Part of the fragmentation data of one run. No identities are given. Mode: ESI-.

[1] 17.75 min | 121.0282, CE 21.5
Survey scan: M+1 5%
69.1086	837
71.2608	36
94.0281	48
97.2675	86
103.6465	34
121.0282	999

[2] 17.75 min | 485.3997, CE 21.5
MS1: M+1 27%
52.9369	29
53.9342	59
94.9070	26
156.8327	32
205.7688	31
332.2947	33
485.4004	999

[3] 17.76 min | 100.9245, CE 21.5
99.9243	323
100.9245	398
100.9321	999
100.9442	166

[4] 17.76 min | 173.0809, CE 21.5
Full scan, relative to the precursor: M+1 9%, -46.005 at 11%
99.9243	173
111.0802	645
115.9190	195
116.9271	239
129.8778	164
156.0056	61
173.0808	999

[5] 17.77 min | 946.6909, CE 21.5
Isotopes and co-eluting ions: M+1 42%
80.9489	57
269.2487	109
279.2328	470
728.5238	999

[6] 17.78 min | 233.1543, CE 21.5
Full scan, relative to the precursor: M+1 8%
77.0826	14
188.9415	32
200.9018	19
200.9400	28
223.7962	16
233.1543	999

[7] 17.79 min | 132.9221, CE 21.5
100.9320	54
115.9193	999
132.9221	207

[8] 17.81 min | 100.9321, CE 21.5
99.9243	346
100.9245	472
100.9321	999
100.9444	215

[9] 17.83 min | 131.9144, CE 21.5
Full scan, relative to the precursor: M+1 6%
70.4805	120
70.4846	45
99.9242	147
100.9319	68
115.9193	999

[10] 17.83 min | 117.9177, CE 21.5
99.9243	999
100.9243	169
117.9177	343

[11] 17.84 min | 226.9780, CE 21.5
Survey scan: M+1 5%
68.9942	65
112.9842	999

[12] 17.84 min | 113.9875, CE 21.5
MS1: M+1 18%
68.9942	999
69.9976	884
97.9297	89
113.9875	170

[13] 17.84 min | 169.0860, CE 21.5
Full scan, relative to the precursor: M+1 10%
70.1727	69
83.2476	68
97.2640	172
97.2699	162
117.3611	79
125.0959	999
144.0247	67
169.0861	324

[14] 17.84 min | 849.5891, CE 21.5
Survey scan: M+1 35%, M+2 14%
72.0843	783
94.9963	789
117.9036	784
275.7034	858
455.4672	907
566.5386	996
734.3013	999
755.1877	958

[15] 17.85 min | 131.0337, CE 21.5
84.9628	113
85.0642	118
87.0436	476
99.9187	123
99.9241	643
113.9249	999
131.0340	191

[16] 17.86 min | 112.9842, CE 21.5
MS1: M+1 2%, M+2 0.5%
68.9942	999
112.9842	97

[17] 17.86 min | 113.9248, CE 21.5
68.9942	995
69.9976	813
97.9299	127
113.9248	999

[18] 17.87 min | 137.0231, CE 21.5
64.0536	43
69.0296	999
93.0329	171
93.0443	132
137.0231	219

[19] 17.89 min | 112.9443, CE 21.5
68.9942	999

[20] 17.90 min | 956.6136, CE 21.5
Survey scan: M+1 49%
100.9321	117
115.9193	435
158.9744	999

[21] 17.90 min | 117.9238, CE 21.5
99.9243	705
100.9245	115
117.9272	999

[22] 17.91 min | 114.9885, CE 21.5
68.9942	399
70.9922	165
97.9297	119
99.9243	999

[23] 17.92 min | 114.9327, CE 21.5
68.9942	326
97.9299	66
99.9243	611
114.9326	999

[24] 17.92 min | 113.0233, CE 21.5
68.9942	999

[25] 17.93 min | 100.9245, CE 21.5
99.9243	346
100.9245	424
100.9321	999
100.9440	127

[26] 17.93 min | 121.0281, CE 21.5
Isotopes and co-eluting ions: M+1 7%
50.1910	28
55.4584	31
64.5851	27
70.9913	154
75.4740	29
121.0281	999

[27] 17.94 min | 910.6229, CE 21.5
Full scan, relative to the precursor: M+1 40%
68.9942	142
112.9842	999

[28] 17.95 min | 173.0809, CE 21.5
59.0124	144
76.0475	66
99.9243	152
111.0802	519
115.9191	132
116.9270	295
129.0907	67
129.8778	94
160.9200	64
173.0810	999

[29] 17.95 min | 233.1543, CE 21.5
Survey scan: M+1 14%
116.0194	22
188.9411	24
200.9393	24
233.1542	999

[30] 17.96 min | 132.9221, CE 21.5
100.9321	61
115.9193	999
132.9221	197

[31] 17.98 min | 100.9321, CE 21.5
72.9022	9
78.0481	7
100.9321	999

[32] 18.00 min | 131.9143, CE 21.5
71.0811	87
99.9240	114
100.9322	70
115.9193	999

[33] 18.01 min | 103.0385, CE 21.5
57.0331	999
59.0486	203
72.0941	93
100.9244	317
103.0386	292

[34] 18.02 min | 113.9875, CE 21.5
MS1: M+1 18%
68.9942	999
69.9976	773
97.9296	57
113.9877	189

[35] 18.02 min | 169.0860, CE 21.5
125.0597	99
125.0959	999
169.0857	400

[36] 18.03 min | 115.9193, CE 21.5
99.9243	108
115.9193	999

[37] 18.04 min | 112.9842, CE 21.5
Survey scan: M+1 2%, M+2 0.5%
68.9942	999
112.9842	100

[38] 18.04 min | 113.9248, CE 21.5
59.0485	47
68.9942	999
69.9976	855
97.9298	80
113.9248	797

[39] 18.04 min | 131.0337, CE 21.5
82.8679	80
85.0643	121
87.0437	399
87.0490	91
99.9242	398
106.1355	94
113.9248	999
122.8987	94
131.0338	185

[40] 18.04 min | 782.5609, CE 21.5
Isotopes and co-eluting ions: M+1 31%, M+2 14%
100.9321	130
115.9193	343
158.9743	999
219.0782	65
411.8884	44
558.9186	43
724.4681	42

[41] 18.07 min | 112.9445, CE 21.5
68.9942	999

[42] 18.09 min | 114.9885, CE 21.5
68.9942	438
97.9299	117
99.9243	999

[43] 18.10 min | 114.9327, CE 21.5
68.9942	338
97.9299	104
99.9243	671
114.9326	999

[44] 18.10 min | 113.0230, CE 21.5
68.9942	999

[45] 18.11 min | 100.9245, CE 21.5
81.1017	15
100.9245	999

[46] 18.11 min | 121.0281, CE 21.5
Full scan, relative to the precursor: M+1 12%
53.0199	37
94.0284	31
121.0282	999

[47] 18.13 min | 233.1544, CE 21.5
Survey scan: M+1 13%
188.9419	31
200.9397	18
201.9405	32
207.8592	18
222.8766	19
233.1542	999

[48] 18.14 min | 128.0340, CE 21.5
55.9138	202
61.8976	210
85.0281	252
128.0340	999

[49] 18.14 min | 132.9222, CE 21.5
100.9322	74
115.9193	999
132.9221	223

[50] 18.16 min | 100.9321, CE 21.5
65.0847	6
91.9945	6
100.9321	999

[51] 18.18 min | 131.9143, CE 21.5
71.0821	68
99.9243	148
100.9320	54
115.9193	999

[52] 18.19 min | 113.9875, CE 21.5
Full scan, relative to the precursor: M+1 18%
68.9942	999
69.9976	860
97.9297	110
113.9874	216

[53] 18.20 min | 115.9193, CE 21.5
99.9243	118
115.9193	999

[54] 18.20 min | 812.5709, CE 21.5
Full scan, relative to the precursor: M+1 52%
100.9320	178
115.9193	370
158.9744	999

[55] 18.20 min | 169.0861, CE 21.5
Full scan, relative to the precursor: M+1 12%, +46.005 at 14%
71.0486	83
81.0733	60
89.9765	59
108.9950	62
125.0594	92
125.0958	999
169.0863	352

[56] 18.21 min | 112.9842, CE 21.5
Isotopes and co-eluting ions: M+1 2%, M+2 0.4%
68.9942	999
112.9841	113

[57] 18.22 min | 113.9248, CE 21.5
68.9942	957
69.9976	861
97.9297	124
113.9249	999

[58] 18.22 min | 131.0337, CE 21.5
54.0105	91
85.0652	101
87.0437	376
99.9243	557
113.0229	92
113.9248	999
131.0334	150

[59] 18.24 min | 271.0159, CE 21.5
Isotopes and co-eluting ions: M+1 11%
67.0561	74
112.9841	999
137.9475	83
184.2165	83
204.8083	85
219.1543	215
219.1731	96
230.8392	76

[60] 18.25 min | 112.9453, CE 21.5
68.9942	999

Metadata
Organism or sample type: Solanum lycopersicum
Mass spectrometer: Thermo Q Exactive Plus Orbitrap
Preparation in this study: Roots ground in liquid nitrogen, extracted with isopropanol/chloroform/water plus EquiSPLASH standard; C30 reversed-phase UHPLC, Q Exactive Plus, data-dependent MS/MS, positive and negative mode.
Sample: treatment: hypoxia (48 h waterlogging); material: roots; method: C30 reversed phase, negative mode; strain: Moneymaker; extract: isopropanol/chloroform/methanol lipid extraction
Title: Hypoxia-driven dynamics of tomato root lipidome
